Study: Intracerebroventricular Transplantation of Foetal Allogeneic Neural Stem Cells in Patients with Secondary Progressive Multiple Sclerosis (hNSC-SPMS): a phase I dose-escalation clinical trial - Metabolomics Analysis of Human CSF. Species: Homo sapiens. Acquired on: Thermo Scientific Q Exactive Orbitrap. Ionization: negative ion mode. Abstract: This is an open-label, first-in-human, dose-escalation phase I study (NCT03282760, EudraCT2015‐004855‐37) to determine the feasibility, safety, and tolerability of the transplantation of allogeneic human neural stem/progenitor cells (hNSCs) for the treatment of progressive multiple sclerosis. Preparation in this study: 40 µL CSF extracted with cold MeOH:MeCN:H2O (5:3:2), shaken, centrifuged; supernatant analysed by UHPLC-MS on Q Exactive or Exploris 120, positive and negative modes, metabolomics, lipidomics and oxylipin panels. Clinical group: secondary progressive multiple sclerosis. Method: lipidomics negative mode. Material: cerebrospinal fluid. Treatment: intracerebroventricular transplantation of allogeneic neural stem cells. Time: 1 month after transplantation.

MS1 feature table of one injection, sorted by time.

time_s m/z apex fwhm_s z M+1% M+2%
212 199.108 1.1e4 71 - - -
212 215.093 9.4e3 6 - - -
212 547.423 3.4e4 17 - - -
212 594.376 1.5e4 21 - - -
212 202.098 1.0e4 9 - - -
212 131.070 9.3e3 17 - - -
212 259.122 8.4e3 7 - - -
213 205.961 2.2e4 30 - - -
213 231.090 1.0e4 13 - - -
213 229.144 1.0e4 12 - - -
213 139.050 9.6e3 6 - - -
213 242.140 9.2e3 12 - - -
213 125.071 1.1e4 14 - - -
213 243.135 8.2e3 4 - - -
213 548.425 1.2e4 18 - - -
213 265.156 1.0e4 2 - - -
213 177.981 1.0e4 15 - - -
213 148.051 9.5e3 10 - - -
213 255.172 8.8e3 3 - - -
213 243.054 8.3e3 9 - - -
213 261.030 8.3e3 3 - - -
214 361.990 1.3e4 37 - - -
214 200.173 1.1e4 12 - - -
214 273.979 9.5e3 8 - - -
214 187.133 9.1e3 13 - - -
214 245.895 1.4e4 29 - - -
214 154.933 9.3e3 13 - - -
214 336.968 8.1e3 3 - - -
215 232.998 1.0e4 3 - - -
215 159.102 1.0e4 5 - - -
215 190.985 8.8e3 7 - - -
215 143.082 8.7e3 13 - - -
216 199.058 8.1e3 4 - - -
216 392.966 6.8e3 4 - - -
217 220.014 9.3e3 3 - - -
217 204.124 8.1e3 4 - - -
217 779.518 1.1e4 9 - - -
217 231.143 1.0e4 23 - - -
217 171.066 9.4e3 7 - - -
218 135.055 9.6e3 3 - - -
218 140.082 8.2e3 8 - - -
219 605.447 1.5e4 18 1 58 -
219 145.086 1.0e4 28 - - -
220 617.483 5.4e4 13 1 47 19
220 655.553 2.1e4 6 - - -
220 270.252 9.6e3 6 - - -
220 747.137 8.4e3 8 - - -
220 779.572 1.1e4 11 - - -
220 160.097 1.1e4 26 - - -
220 187.108 1.0e4 37 - - -
220 259.122 7.3e3 3 - - -
221 253.075 9.2e3 11 - - -
221 392.075 8.3e3 9 - - -
221 224.032 6.5e4 2 - - -
221 757.526 9.2e3 8 - - -
221 192.077 9.1e3 4 - - -
221 702.545 3.7e4 14 - - -
221 782.547 1.5e4 14 1 71 -
221 199.097 8.9e3 6 - - -
221 197.930 7.3e3 3 - - -
222 173.092 2.1e4 75 - - -
222 195.077 9.5e3 22 - - -
222 285.271 9.3e3 23 - - -
222 748.548 8.8e3 6 - - -
222 755.528 1.5e4 12 1 59 -
223 703.543 1.2e4 18 - - -
223 257.176 8.7e3 4 - - -
223 167.834 7.7e3 8 - - -
223 175.133 7.7e3 4 - - -
223 134.046 9.8e3 38 - - -
223 142.050 9.7e3 13 - - -
223 159.102 9.1e3 15 - - -
223 173.081 9.1e3 6 - - -
223 215.093 8.9e3 35 - - -
223 204.124 8.9e3 6 - - -
224 683.584 2.3e4 6 1 49 -
224 706.573 1.2e4 11 - - -
224 140.082 8.8e3 7 - - -
224 190.985 7.7e3 6 - - -
224 701.542 6.1e4 15 - - -
224 747.546 1.1e4 11 - - -
224 674.568 1.1e4 7 - - -
224 253.156 8.2e3 5 - - -
224 170.910 6.8e3 3 - - -
225 679.548 6.4e4 15 - - -
225 233.155 1.0e4 6 - - -
225 485.004 9.1e3 4 - - -
225 160.061 8.9e3 4 - - -
225 142.086 8.4e3 11 - - -
225 177.066 8.3e3 4 - - -
225 739.515 7.1e3 3 - - -
225 687.579 8.5e4 17 1 65 -
225 673.564 1.4e4 10 - - -
225 284.162 1.0e4 10 - - -
225 166.098 1.0e4 5 - - -
225 184.134 6.8e3 4 - - -
226 680.551 2.6e4 17 1 30 -
226 152.082 8.1e3 12 - - -
226 704.569 6.2e4 17 1 55 -
226 339.327 1.2e4 22 - - -
226 229.144 1.1e4 10 - - -
227 503.203 1.1e4 10 - - -
227 846.640 9.9e3 11 - - -
227 478.217 9.9e3 12 - - -
227 279.040 8.8e3 21 - - -
227 551.033 9.9e3 15 - - -
227 764.535 9.4e3 6 - - -
227 729.626 8.6e3 8 - - -
227 214.108 8.0e3 3 - - -
227 202.098 7.9e3 2 - - -
227 168.077 7.6e3 6 - - -
228 689.580 2.3e4 12 - - -
228 320.955 7.9e3 5 - - -
228 449.098 7.6e3 4 - - -
228 205.997 7.1e3 7 - - -
228 761.561 7.7e4 15 1 65 -
228 247.014 1.1e4 5 - - -
229 737.517 1.3e4 11 - - -
229 391.306 9.8e3 3 - - -
229 200.173 9.4e3 28 - - -
229 497.168 7.9e3 4 - - -
229 475.383 9.7e3 4 - - -
229 845.637 1.4e4 15 - - -
229 243.054 8.4e3 6 - - -
229 702.337 7.5e3 3 - - -
230 716.614 6.3e4 17 1 34 -
230 223.376 1.6e4 6 - - -
230 438.177 7.9e3 5 - - -
230 535.407 1.3e4 14 - - -
230 267.172 1.0e4 17 - - -
231 242.140 9.0e3 16 - - -
231 371.157 7.2e3 2 - - -
231 691.566 1.2e4 13 - - -
231 574.110 8.8e3 11 - - -
232 715.611 1.1e5 18 - - -
232 215.129 9.6e3 3 - - -
232 196.842 9.6e3 17 - - -
232 125.071 9.1e3 6 - - -
232 233.155 8.1e3 7 - - -
232 234.125 7.9e3 13 - - -
232 787.674 3.7e4 18 - - -
232 1016.854 9.2e3 4 - - -
233 292.026 1.2e4 36 - - -
233 596.102 1.0e4 6 - - -
233 554.347 7.4e3 3 - - -
233 199.046 7.2e3 2 - - -
233 821.648 2.0e4 17 1 62 69
233 848.668 1.6e4 20 - - -
233 202.108 1.4e4 75 - - -
233 548.425 1.2e4 7 - - -
233 365.219 1.1e4 23 - - -
233 161.071 7.8e3 6 - - -
233 139.050 7.8e3 3 - - -
234 339.327 9.3e3 5 - - -
234 243.135 8.9e3 3 - - -
234 196.109 8.4e3 3 - - -
234 905.659 1.4e4 14 1 78 -
234 292.204 1.2e4 16 - - -
234 403.001 1.1e4 19 - - -
234 289.032 9.3e3 10 - - -
234 824.649 7.8e3 4 - - -
234 231.090 7.7e3 2 - - -
234 198.124 6.7e3 4 - - -
235 773.635 2.3e4 19 - - -
235 788.674 1.4e4 17 - - -
235 468.289 8.4e3 12 - - -
235 245.151 7.9e3 6 - - -
236 160.097 8.8e3 20 - - -
236 596.122 7.8e3 4 - - -
236 175.087 8.8e3 5 - - -
236 774.637 1.4e4 22 1 52 -
236 309.175 1.3e4 61 - - -
236 243.180 9.3e3 11 - - -
236 279.164 8.4e3 6 - - -
236 128.034 8.3e3 22 - - -
236 192.077 8.0e3 2 - - -
237 502.209 9.5e3 21 - - -
237 187.133 7.8e3 5 - - -
237 205.997 7.0e3 4 - - -
237 859.708 2.3e4 21 1 63 -
237 285.271 9.7e3 5 - - -
238 145.086 9.2e3 18 - - -
238 270.146 8.6e3 7 - - -
238 214.189 8.0e3 6 - - -
238 473.219 8.9e3 6 - - -
238 262.156 8.1e3 18 - - -
239 207.011 1.7e4 66 - - -
239 265.947 1.1e4 17 - - -
239 520.393 9.0e3 10 - - -
239 188.082 8.8e3 11 - - -
239 1073.847 9.7e3 7 - - -
239 214.108 9.5e3 8 - - -
239 152.082 7.2e3 4 - - -
240 389.291 1.2e4 5 - - -
240 929.768 1.1e4 11 - - -
240 188.092 9.4e3 8 - - -
240 535.407 1.4e4 20 - - -
240 175.097 8.4e3 8 - - -
241 189.979 4.6e4 62 - - -
241 292.204 9.3e3 7 - - -
241 503.203 9.2e3 11 - - -
241 391.192 9.1e3 7 - - -
241 218.999 9.1e3 6 - - -
241 237.029 8.9e3 4 - - -
241 292.062 1.4e4 39 - - -
241 148.051 1.1e4 8 - - -
242 187.108 1.1e4 18 - - -
242 705.572 1.0e4 11 - - -
242 554.347 7.8e3 4 - - -
242 221.049 9.6e3 14 - - -
242 159.904 7.4e3 6 - - -
242 200.092 6.9e3 4 - - -
243 956.862 1.1e4 14 - - -
243 567.006 1.1e4 7 - - -
243 175.087 8.7e3 7 - - -
243 704.598 7.9e3 6 - - -
243 485.004 8.8e3 8 - - -
243 179.056 8.4e3 3 - - -
243 126.055 1.2e4 62 - - -
243 229.144 1.1e4 19 - - -
243 147.055 8.9e3 9 - - -
243 201.113 8.2e3 10 - - -
244 478.217 1.1e4 5 - - -
244 209.085 1.0e4 31 - - -
244 391.192 8.7e3 4 - - -
244 180.077 7.1e3 3 - - -
244 187.133 1.1e4 4 - - -
244 318.993 9.6e3 14 - - -
244 195.077 9.3e3 14 - - -
244 247.014 8.7e3 6 - - -
245 243.953 8.8e3 3 - - -
245 596.122 8.0e3 6 - - -
245 454.209 7.4e3 4 - - -
245 152.082 7.1e3 6 - - -
245 169.061 1.5e4 56 - - -
245 306.201 1.2e4 18 - - -
245 284.162 1.1e4 18 - - -
245 171.066 9.0e3 18 - - -
245 376.988 8.5e3 12 - - -
245 235.145 6.7e3 3 - - -
246 166.098 9.2e3 14 - - -
246 574.110 7.0e3 2 - - -
246 177.967 6.8e3 3 - - -
246 551.033 1.1e4 10 - - -
246 166.835 8.6e3 3 - - -
246 294.183 8.4e3 9 - - -
246 228.111 8.2e3 3 - - -
246 171.077 1.4e4 59 - - -
246 139.050 8.2e3 9 - - -
246 194.981 7.5e3 11 - - -
246 481.302 7.3e3 2 - - -
247 221.067 1.2e4 75 - - -
247 285.271 8.8e3 6 - - -
247 199.046 8.8e3 15 - - -
248 227.140 1.2e4 14 - - -
248 455.203 9.7e3 16 - - -
248 142.050 9.4e3 16 - - -
248 253.156 8.8e3 12 - - -
248 220.109 8.6e3 7 - - -
248 1017.857 1.3e4 13 - - -
248 164.963 1.2e4 55 - - -
248 673.099 1.1e4 4 - - -
248 279.164 9.7e3 5 - - -
248 991.836 8.8e3 3 - - -
248 134.046 8.2e3 7 - - -
248 300.044 8.1e3 4 - - -
248 253.075 6.3e3 4 - - -
249 144.066 3.1e4 82 - - -
249 159.077 1.7e4 52 - - -
249 194.093 9.0e3 14 - - -
249 142.086 7.9e3 9 - - -
249 188.092 6.7e3 5 - - -
249 222.988 1.1e4 4 - - -
249 306.201 9.5e3 2 - - -
249 245.895 8.6e3 2 - - -
249 135.055 8.6e3 11 - - -
249 689.580 8.4e3 3 - - -
249 192.077 8.4e3 3 - - -
249 1098.958 7.7e3 7 - - -
250 231.090 1.2e4 20 - - -
250 220.014 1.0e4 18 - - -
250 340.204 1.0e4 20 - - -
250 161.071 8.3e3 7 - - -
250 524.112 7.9e3 10 - - -
250 267.172 1.1e4 12 - - -
250 270.252 1.1e4 23 - - -
250 270.146 8.1e3 8 - - -
250 242.140 8.0e3 7 - - -
250 365.164 1.7e4 66 - - -
250 357.014 8.3e3 11 - - -
251 231.135 2.3e4 69 - - -
251 373.063 8.3e3 4 - - -
251 485.004 8.2e3 2 - - -
251 144.869 7.9e3 4 - - -
251 357.142 1.0e4 26 - - -
251 247.014 9.3e3 6 - - -
251 140.082 7.5e3 4 - - -
251 202.144 6.0e3 5 - - -
252 343.192 1.8e4 72 - - -
252 389.291 1.0e4 3 - - -
252 131.070 8.9e3 31 - - -
252 1073.846 8.1e3 9 - - -
252 148.051 8.0e3 6 - - -
253 125.071 8.8e3 21 - - -
253 171.066 8.4e3 6 - - -
253 191.082 8.4e3 7 - - -
253 234.125 8.7e3 17 - - -
253 177.066 8.5e3 4 - - -
253 182.093 8.5e3 8 - - -
253 261.030 8.3e3 12 - - -
254 159.102 1.0e4 9 - - -
254 475.383 9.6e3 4 - - -
254 371.157 9.0e3 20 - - -
254 289.033 8.3e3 7 - - -
254 160.097 8.1e3 7 - - -
254 166.098 8.1e3 4 - - -
254 192.077 7.8e3 3 - - -
254 217.119 1.5e4 57 - - -
254 1017.858 9.8e3 4 - - -
255 127.086 1.1e4 25 - - -
255 187.133 9.3e3 10 - - -
255 1098.958 8.6e3 3 - - -
255 215.129 8.0e3 8 - - -
255 743.381 7.6e3 3 - - -
255 330.292 1.2e4 58 - - -
256 524.081 8.6e3 10 - - -
256 225.186 7.3e3 2 - - -
256 989.836 1.3e4 37 - - -
256 224.032 6.9e4 40 - - -
256 232.965 2.1e4 59 - - -
256 471.300 1.8e4 40 - - -
256 478.217 9.1e3 7 - - -
256 201.113 7.3e3 8 - - -
257 239.077 5.1e4 72 - - -
257 269.013 8.3e3 4 - - -
257 548.425 1.5e4 34 - - -
258 953.859 6.6e4 37 1 81 38
258 329.288 5.2e4 61 - - -
258 520.393 1.3e4 39 - - -
258 554.347 1.1e4 20 - - -
258 1016.855 1.1e4 22 - - -
258 209.093 1.1e4 27 - - -
258 673.099 9.3e3 7 - - -
258 339.200 4.8e4 67 - - -
258 391.317 1.7e4 15 - - -
258 425.277 1.2e4 27 - - -
258 391.192 1.0e4 5 - - -
258 475.384 1.0e4 12 - - -
258 159.102 8.4e3 2 - - -
258 702.543 8.0e3 7 - - -
259 407.266 4.7e4 75 1 27 -
259 200.904 2.1e4 58 - - -
259 1027.896 1.6e4 43 - - -
259 594.376 1.2e4 61 - - -
259 990.838 1.1e4 23 - - -
259 413.222 1.1e4 32 - - -
259 643.577 1.1e4 20 - - -
259 704.599 1.1e4 27 - - -
259 717.614 1.1e4 27 - - -
259 445.240 9.8e3 5 - - -
259 582.378 7.3e3 3 - - -
259 225.926 6.9e4 65 - - -
259 291.200 6.3e4 66 - - -
259 535.407 2.1e4 15 - - -
259 181.952 1.8e4 34 - - -
260 184.927 6.1e4 63 - - -
260 198.907 6.0e4 59 - - -
260 534.355 1.3e4 58 - - -
260 371.157 1.2e4 23 - - -
260 243.180 1.1e4 8 - - -
260 194.981 9.5e3 6 - - -
260 220.014 7.2e3 3 - - -
260 139.006 4.2e4 67 - - -
260 467.287 3.1e4 74 1 35 -
260 503.202 1.6e4 29 - - -
260 365.219 1.4e4 30 - - -
260 497.168 9.3e3 7 - - -
260 257.176 7.5e3 4 - - -
261 305.198 8.3e4 66 - - -
261 375.294 3.1e4 47 - - -
261 443.243 2.1e4 41 - - -
261 567.297 1.7e4 66 - - -
261 281.125 1.6e4 56 - - -
261 307.195 1.4e4 64 - - -
261 646.132 1.3e4 27 - - -
261 209.085 1.2e4 27 - - -
261 190.985 1.1e4 15 - - -
261 321.051 9.7e3 4 - - -
261 171.014 9.6e3 18 - - -
261 167.019 8.8e3 9 - - -
261 279.233 8.2e3 5 - - -
261 277.185 9.4e4 67 1 18 -
261 157.907 3.4e4 56 - - -
261 1028.899 1.4e4 35 - - -
261 159.904 1.0e4 6 - - -
261 390.313 1.2e5 55 - - -
261 162.842 2.3e4 45 - - -
261 305.216 2.2e4 61 - - -
261 302.148 1.5e4 31 - - -
261 269.013 1.2e4 14 - - -
